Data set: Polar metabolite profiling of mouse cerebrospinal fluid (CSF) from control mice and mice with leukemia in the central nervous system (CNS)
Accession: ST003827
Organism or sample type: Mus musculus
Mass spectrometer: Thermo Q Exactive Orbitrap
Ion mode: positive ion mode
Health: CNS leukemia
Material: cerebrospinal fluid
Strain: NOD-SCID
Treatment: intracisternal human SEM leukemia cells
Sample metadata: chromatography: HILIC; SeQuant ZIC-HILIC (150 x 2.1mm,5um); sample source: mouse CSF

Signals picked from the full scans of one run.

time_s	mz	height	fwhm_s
708	270.060	1.7e5	21
708	447.074	1.7e5	8
708	118.050	1.6e5	132
708	440.102	1.6e5	21
708	208.060	1.3e5	32
710	366.066	2.1e6	19
710	253.102	1.7e6	37
710	322.076	1.6e6	34
710	443.051	9.3e5	11
710	160.181	6.9e5	46
710	171.029	6.7e5	14
710	238.092	5.3e5	13
710	196.025	4.8e5	13
710	356.081	4.7e5	18
710	465.033	4.5e5	11
710	225.071	4.1e5	58
710	313.066	3.4e5	14
710	359.059	3.0e5	26
710	321.034	2.7e5	13
710	236.102	2.7e5	85
710	182.091	2.5e5	67
710	194.030	2.4e5	8
710	222.097	2.2e5	26
710	169.061	1.9e5	84
710	238.038	1.9e5	10
710	463.170	1.8e5	13
710	364.122	1.7e5	24
710	128.143	1.6e5	301
710	282.118	1.5e5	18
710	394.133	1.5e5	13
710	112.058	1.5e5	67
712	274.040	5.3e5	11
712	315.066	5.2e5	13
712	82.014	4.7e5	14
712	165.067	4.5e5	14
712	323.045	2.6e5	8
712	164.082	1.7e5	43
713	307.076	1.9e6	14
713	236.051	1.5e6	11
713	393.113	5.2e5	16
713	141.051	3.4e5	14
713	252.028	3.0e5	10
713	126.128	2.3e5	319
713	238.049	2.2e5	10
713	302.050	1.7e5	43
713	228.106	1.5e5	21
715	124.041	7.5e5	14
715	211.002	5.1e5	13
715	382.133	4.4e5	21
715	383.128	4.4e5	24
715	367.069	3.1e5	16
715	375.054	2.8e5	29
715	388.048	2.3e5	18
715	152.070	2.0e5	18
715	450.087	1.7e5	43
715	154.097	1.6e5	123
715	212.084	1.6e5	142
716	259.128	5.6e5	37
716	252.107	3.3e5	18
716	187.071	2.4e5	24
716	414.005	2.0e5	58
716	251.102	1.7e5	13
716	89.079	1.4e5	305
716	224.055	1.4e5	50
718	249.107	2.2e6	6
718	231.097	2.1e6	10
718	245.113	1.8e6	10
718	173.092	1.6e6	10
718	165.087	1.5e6	10
718	143.081	1.2e6	10
718	247.092	1.2e6	10
718	219.097	8.5e5	8
718	189.087	7.6e5	8
718	309.128	7.3e5	24
718	619.165	6.8e5	14
718	263.123	6.0e5	10
718	305.133	5.5e5	19
718	342.138	4.3e5	26
718	233.113	4.0e5	18
718	217.081	3.8e5	10
718	261.107	3.2e5	13
718	268.128	2.2e5	16
718	194.092	2.2e5	47
718	294.053	2.1e5	8
718	136.039	1.9e5	338
718	273.107	1.9e5	11
718	213.123	1.7e5	24
718	97.076	1.6e5	55
718	109.076	1.5e5	110
720	164.103	1.5e6	16
720	244.045	6.5e5	22
720	289.102	4.2e5	14
720	187.107	2.9e5	14
720	387.054	2.4e5	24
720	157.097	2.3e5	22
720	244.128	2.1e5	50
720	207.076	1.8e5	90
720	119.081	1.6e5	18
721	172.108	1.7e5	68
721	264.053	1.5e5	16
